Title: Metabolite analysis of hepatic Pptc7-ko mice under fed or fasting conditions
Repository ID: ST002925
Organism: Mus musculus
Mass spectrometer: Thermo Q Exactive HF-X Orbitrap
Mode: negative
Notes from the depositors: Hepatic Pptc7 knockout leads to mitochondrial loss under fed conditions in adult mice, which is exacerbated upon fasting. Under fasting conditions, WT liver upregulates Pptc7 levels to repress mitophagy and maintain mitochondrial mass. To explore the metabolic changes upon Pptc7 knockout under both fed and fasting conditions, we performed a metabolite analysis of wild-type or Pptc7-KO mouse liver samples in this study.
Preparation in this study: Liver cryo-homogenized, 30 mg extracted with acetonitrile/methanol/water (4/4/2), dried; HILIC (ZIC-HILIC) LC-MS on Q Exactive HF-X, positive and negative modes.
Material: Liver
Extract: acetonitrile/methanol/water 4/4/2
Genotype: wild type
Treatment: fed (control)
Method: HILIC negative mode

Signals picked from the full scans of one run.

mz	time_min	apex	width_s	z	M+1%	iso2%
392.0726	9.97	6.4e5	3	2	24	-
586.0955	9.98	4.5e6	3	1	20	5
272.8830	9.98	2.0e6	7	-	-	-
391.5710	9.98	1.9e6	4	3	114	-
236.9526	9.98	1.3e6	9	1	23	-
242.0513	9.98	1.2e6	9	-	-	-
237.9499	9.98	9.5e5	9	-	-	-
362.1025	9.98	6.9e5	4	-	-	-
608.0779	9.98	6.1e5	4	-	-	-
314.9297	9.99	1.6e6	10	-	-	-
216.9807	9.99	1.0e6	3	-	-	-
96.9751	9.99	9.6e5	14	-	-	-
120.0373	10.00	1.3e6	9	-	-	-
458.6101	10.00	1.1e6	4	2	32	-
208.9340	10.01	3.6e6	10	-	-	-
173.9567	10.01	2.8e6	44	-	-	-
174.9539	10.01	2.1e6	39	-	-	-
388.0616	10.01	1.5e6	3	1	14	10
286.9117	10.01	1.4e6	9	-	-	-
234.9210	10.01	1.2e6	9	-	-	-
210.9309	10.02	1.5e6	11	-	-	-
336.8983	10.02	1.2e6	14	-	-	-
315.9268	10.02	1.0e6	10	-	-	-
288.9086	10.02	6.2e5	9	-	-	-
469.8849	10.02	5.9e5	4	-	-	-
241.0114	10.03	4.0e6	3	1	8	-
151.0117	10.03	2.1e6	3	-	-	-
208.9844	10.03	1.8e6	3	-	-	-
453.9268	10.03	1.1e6	3	1	23	-
135.9441	10.03	8.8e5	7	-	-	-
378.0971	10.03	8.2e5	4	-	-	-
375.9496	10.04	3.2e6	3	1	20	14
491.0942	10.04	2.9e6	3	1	19	12
303.0323	10.04	2.2e6	5	-	-	-
159.0765	10.04	9.4e5	4	-	-	-
297.9721	10.05	3.8e6	6	-	-	-
193.0347	10.05	2.6e6	6	-	-	-
155.0453	10.05	1.0e6	12	-	-	-
306.0398	10.06	6.8e5	3	-	-	-
305.0810	10.06	3.2e6	4	1	11	-
281.9962	10.06	1.1e6	8	-	-	-
125.8991	10.06	7.0e5	2	-	-	-
419.9566	10.06	6.3e5	8	-	-	-
181.0282	10.07	7.9e5	4	-	-	-
320.0653	10.07	7.8e5	7	-	-	-
343.0809	10.07	6.9e5	6	-	-	-
124.6476	10.07	6.6e5	4	-	-	-
401.9460	10.07	5.8e5	7	-	-	-
124.3447	10.08	1.5e6	4	-	-	-
123.6682	10.08	1.4e6	3	-	-	-
124.3464	10.09	1.2e6	5	-	-	-
466.1231	10.09	8.6e5	5	-	-	-
128.0064	10.09	5.8e5	6	-	-	-
124.4174	10.10	1.3e6	7	-	-	-
123.5952	10.10	1.1e6	4	-	-	-
253.0562	10.10	6.9e5	6	-	-	-
874.0957	10.11	3.4e6	6	1	49	38
374.0361	10.11	1.1e6	4	-	-	-
223.9322	10.11	1.0e6	6	-	-	-
999.1086	10.11	1.0e6	4	-	-	-
286.9777	10.11	1.0e6	6	-	-	-
187.0023	10.11	1.0e6	7	-	-	-
521.0328	10.11	9.8e5	6	-	-	-
248.7654	10.11	8.6e5	3	-	-	-
123.3033	10.11	8.5e5	5	-	-	-
411.9831	10.11	7.9e5	7	-	-	-
249.2742	10.11	7.1e5	4	-	-	-
124.7165	10.11	6.3e5	4	-	-	-
749.0806	10.12	4.4e6	5	1	20	36
81.9520	10.12	4.2e6	6	-	-	-
150.0220	10.12	3.6e6	6	-	-	-
106.9798	10.12	2.7e6	6	-	-	-
250.0190	10.12	9.5e5	5	-	-	-
124.6477	10.12	9.3e5	2	-	-	-
123.3704	10.12	8.5e5	6	-	-	-
122.9957	10.12	6.7e5	4	-	-	-
433.1127	10.13	9.4e5	3	-	-	-
196.0278	10.13	7.6e5	5	-	-	-
80.9556	10.13	7.5e5	5	-	-	-
452.1373	10.14	1.8e6	3	-	-	-
661.1043	10.15	1.8e6	3	-	-	-
119.9749	10.15	1.7e6	8	-	-	-
330.1301	10.15	1.6e6	5	-	-	-
125.8991	10.15	8.9e5	13	-	-	-
314.0992	10.16	2.4e6	3	1	16	-
231.9916	10.16	1.5e6	3	-	-	-
340.0671	10.16	1.2e6	4	-	-	-
308.0981	10.16	1.1e6	5	-	-	-
330.0760	10.16	7.4e5	3	-	-	-
426.0634	10.16	6.6e5	2	-	-	-
158.9381	10.17	2.6e6	12	-	-	-
433.0564	10.17	2.6e6	5	1	17	8
161.9127	10.17	1.7e6	6	-	-	-
264.0404	10.17	1.2e6	4	-	-	-
137.9855	10.17	1.0e6	6	-	-	-
135.8937	10.17	9.4e5	6	-	-	-
347.6664	10.17	6.6e5	2	-	-	-
114.0550	10.18	3.3e6	31	-	-	-
136.8906	10.18	2.8e6	6	-	-	-
309.0752	10.18	1.0e6	3	-	-	-
